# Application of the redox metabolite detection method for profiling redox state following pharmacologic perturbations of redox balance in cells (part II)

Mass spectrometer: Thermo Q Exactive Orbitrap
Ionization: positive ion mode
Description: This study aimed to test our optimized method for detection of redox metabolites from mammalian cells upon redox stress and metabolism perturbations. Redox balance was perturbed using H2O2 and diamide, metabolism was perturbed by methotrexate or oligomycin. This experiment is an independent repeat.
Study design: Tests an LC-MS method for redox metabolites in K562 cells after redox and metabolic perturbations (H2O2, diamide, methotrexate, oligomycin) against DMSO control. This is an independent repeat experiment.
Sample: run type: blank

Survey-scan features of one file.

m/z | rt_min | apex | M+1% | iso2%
378.881 | 15.93 | 4.5e4 | - | -
88.112 | 15.96 | 5.0e4 | - | -
340.883 | 16.03 | 5.2e4 | - | -
184.181 | 16.07 | 5.3e4 | - | -
277.967 | 16.11 | 8.5e4 | - | -
212.085 | 16.14 | 5.7e4 | - | -
256.983 | 16.25 | 6.9e4 | - | -
213.094 | 16.25 | 4.9e4 | - | -
760.218 | 16.29 | 5.3e4 | - | -
139.123 | 16.36 | 3.1e5 | - | -
212.105 | 16.36 | 6.8e4 | - | -
139.018 | 16.36 | 6.0e4 | - | -
212.086 | 16.36 | 5.9e4 | - | -
212.087 | 16.36 | 5.0e4 | - | -
431.384 | 16.36 | 4.9e4 | - | -
90.091 | 16.36 | 4.8e4 | - | -
169.086 | 16.40 | 4.5e4 | - | -
221.017 | 16.51 | 1.1e5 | - | -
253.967 | 16.55 | 6.3e4 | - | -
260.997 | 16.55 | 5.8e4 | - | -
155.118 | 16.55 | 5.0e4 | - | -
209.154 | 16.58 | 5.1e4 | - | -
212.084 | 16.69 | 5.6e4 | - | -
358.233 | 16.73 | 5.3e4 | - | -
74.096 | 16.76 | 1.4e6 | - | -
111.092 | 16.76 | 1.4e5 | - | -
198.001 | 16.87 | 2.9e5 | - | -
199.990 | 16.87 | 1.5e5 | - | -
139.017 | 16.87 | 5.1e4 | - | -
98.984 | 17.02 | 1.1e5 | - | -
139.018 | 17.02 | 6.0e4 | - | -
219.971 | 17.09 | 1.0e5 | - | -
276.933 | 17.09 | 8.2e4 | - | -
258.935 | 17.13 | 7.3e4 | - | -
138.976 | 17.13 | 6.6e4 | - | -
337.934 | 17.13 | 4.6e4 | - | -
197.017 | 17.17 | 2.5e5 | - | -
156.003 | 17.20 | 2.1e5 | - | -
218.942 | 17.20 | 1.1e5 | - | -
155.990 | 17.24 | 1.1e5 | - | -
